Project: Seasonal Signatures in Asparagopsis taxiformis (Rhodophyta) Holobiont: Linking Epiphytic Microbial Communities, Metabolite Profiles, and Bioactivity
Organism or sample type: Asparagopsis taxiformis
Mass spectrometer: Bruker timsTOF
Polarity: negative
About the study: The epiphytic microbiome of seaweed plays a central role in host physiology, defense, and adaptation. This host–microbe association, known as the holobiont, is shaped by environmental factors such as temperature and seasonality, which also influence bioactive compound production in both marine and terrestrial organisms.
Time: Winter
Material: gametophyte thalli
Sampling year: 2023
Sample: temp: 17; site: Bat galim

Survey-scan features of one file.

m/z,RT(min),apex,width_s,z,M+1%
633.4675,6.70,3.9e3,5,-,-
613.0125,6.70,3.5e3,6,-,-
400.8689,6.74,1.7e3,7,-,-
144.9650,6.74,1.5e3,14,-,-
117.9288,6.78,1.4e3,12,-,-
228.8138,6.80,1.2e3,12,-,-
167.1447,6.82,3.1e3,5,-,-
409.1674,6.82,1.9e3,10,-,-
383.1873,6.82,1.4e3,5,-,-
497.7312,6.84,4.2e3,5,-,-
499.7295,6.84,4.1e3,7,-,-
471.1425,6.84,3.4e3,13,-,-
447.1796,6.84,2.3e3,10,-,-
537.1133,6.84,1.4e3,5,-,-
594.9645,6.87,4.2e3,5,-,-
449.1600,6.87,3.1e3,11,-,-
407.1882,6.87,1.6e3,7,-,-
552.9396,6.89,3.1e3,7,-,-
351.1620,6.89,2.4e3,21,-,-
507.2589,6.91,3.8e3,8,-,-
351.2216,6.91,2.9e3,8,-,-
279.1641,6.94,4.9e3,12,-,-
662.9975,6.94,4.8e3,8,-,-
323.0013,6.94,4.7e3,5,-,-
227.2023,6.94,4.7e3,7,-,-
359.2205,6.97,1.8e3,7,-,-
361.2393,7.00,2.8e3,10,-,-
525.0640,7.03,3.9e3,7,-,-
301.2183,7.03,3.8e3,9,-,-
716.9267,7.03,3.0e3,7,-,-
515.7839,7.03,1.3e3,7,-,-
419.1066,7.06,5.0e3,6,-,-
281.2126,7.06,2.4e3,7,-,-
577.2680,7.09,4.1e3,8,-,-
381.2656,7.09,2.2e3,21,-,-
253.2181,7.11,3.7e3,6,-,-
239.2024,7.11,3.0e3,10,-,-
341.2340,7.11,2.8e3,8,-,-
489.0886,7.11,2.1e3,10,-,-
274.1824,7.11,1.6e3,8,-,-
208.9089,7.11,1.6e3,11,-,-
271.2285,7.11,1.6e3,5,-,-
573.0724,7.11,1.5e3,5,-,-
529.0935,7.13,3.7e3,5,-,-
527.0969,7.13,3.1e3,5,-,-
210.8879,7.13,1.6e3,5,-,-
100.9862,7.13,1.3e3,18,-,-
253.0936,7.15,1.5e3,25,-,-
353.2335,7.18,3.4e3,5,-,-
509.2746,7.18,2.4e3,11,-,-
533.2751,7.18,2.3e3,8,-,-
345.2433,7.18,1.8e3,5,-,-
605.3551,7.20,4.3e3,7,-,-
325.2396,7.20,2.3e3,5,-,-
251.2024,7.20,1.8e3,5,-,-
443.2094,7.22,4.1e3,5,-,-
685.3824,7.22,4.1e3,8,-,-
354.9648,7.22,1.9e3,5,-,-
353.2164,7.24,4.6e3,13,-,-
355.9636,7.24,2.1e3,5,-,-
162.9604,7.24,1.5e3,12,-,-
170.8451,7.24,1.3e3,34,-,-
351.2546,7.26,2.7e3,7,-,-
357.1354,7.26,1.9e3,7,-,-
228.8136,7.29,1.4e3,22,-,-
435.2761,7.31,4.3e3,8,-,-
117.9289,7.31,1.3e3,10,-,-
363.2547,7.35,1.9e3,10,-,-
630.9588,7.37,3.7e3,5,-,-
628.9626,7.37,3.4e3,5,-,-
182.8251,7.37,1.7e3,14,-,-
353.2339,7.39,4.6e3,7,-,-
653.3762,7.39,3.4e3,6,-,-
411.2759,7.39,3.0e3,6,-,-
379.1927,7.39,2.0e3,6,-,-
718.3164,7.39,1.3e3,23,-,-
583.0636,7.41,4.9e3,5,-,-
579.0687,7.41,4.4e3,5,-,-
283.2286,7.41,2.9e3,6,-,-
767.4747,7.43,2.9e3,19,1,52
653.3018,7.45,4.1e3,5,-,-
827.4959,7.45,3.6e3,23,1,57
367.2324,7.45,3.2e3,13,-,-
463.2923,7.45,2.4e3,11,-,-
217.0035,7.45,1.3e3,11,-,-
599.0403,7.48,4.5e3,5,-,-
299.2024,7.48,3.7e3,14,-,-
469.1228,7.48,3.1e3,7,-,-
447.1406,7.50,3.7e3,9,-,-
559.2893,7.50,3.2e3,10,-,-
301.2179,7.50,3.0e3,18,-,-
144.9648,7.50,1.3e3,15,-,-
486.2935,7.52,3.5e3,6,-,-
705.3540,7.52,3.3e3,6,-,-
457.7416,7.52,3.0e3,19,-,-
253.2178,7.52,2.5e3,17,-,-
511.2902,7.54,3.5e3,10,-,-
583.3137,7.54,2.7e3,10,-,-
253.0938,7.54,2.1e3,19,-,-
267.2334,7.56,4.1e3,7,-,-
